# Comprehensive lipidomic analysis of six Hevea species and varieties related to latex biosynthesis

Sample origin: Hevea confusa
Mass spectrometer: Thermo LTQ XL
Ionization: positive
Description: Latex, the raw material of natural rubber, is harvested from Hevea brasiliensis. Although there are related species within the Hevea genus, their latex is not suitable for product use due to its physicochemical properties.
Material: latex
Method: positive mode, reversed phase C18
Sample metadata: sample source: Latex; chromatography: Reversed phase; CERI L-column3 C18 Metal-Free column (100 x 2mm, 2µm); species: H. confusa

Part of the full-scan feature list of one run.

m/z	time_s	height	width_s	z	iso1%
313.3	1287	7.6e3	16	-	-
761.6	1287	7.1e3	25	-	-
612.5	1287	4.4e3	12	-	-
885.3	1287	2.4e3	37	-	-
718.5	1287	2.1e3	41	-	-
638.6	1291	2.5e3	25	-	-
657.6	1295	3.5e3	25	-	-
309.3	1295	3.4e3	33	-	-
327.2	1299	3.5e3	33	-	-
1080.3	1299	3.3e3	111	-	-
1012.4	1299	3.2e3	49	-	-
273.8	1299	1.7e3	41	-	-
961.7	1303	6.4e3	16	-	-
726.6	1308	3.5e3	33	-	-
355.3	1312	2.8e3	45	-	-
790.4	1320	5.1e3	49	1	42
249.1	1320	2.3e3	61	-	-
265.1	1324	2.3e3	69	-	-
670.6	1328	6.4e3	20	-	-
327.2	1328	3.6e3	45	-	-
217.2	1328	2.1e3	41	-	-
854.7	1332	7.0e3	20	-	-
860.6	1332	5.6e3	33	-	-
798.7	1332	4.4e3	25	-	-
1031.5	1332	2.6e3	20	-	-
231.2	1332	2.6e3	61	-	-
790.4	1336	5.6e3	33	1	38
209.1	1336	5.4e3	157	-	-
1369.4	1340	6.5e3	29	-	-
918.7	1340	3.1e3	25	-	-
716.2	1344	7.0e3	174	-	-
767.3	1344	3.7e3	162	-	-
832.7	1348	6.1e3	16	-	-
219.2	1348	5.1e3	127	-	-
789.6	1348	4.6e3	29	-	-
579.5	1353	4.6e3	33	-	-
692.6	1353	3.4e3	33	-	-
814.2	1353	3.0e3	70	-	-
372.9	1353	2.4e3	33	-	-
763.4	1353	2.2e3	29	-	-
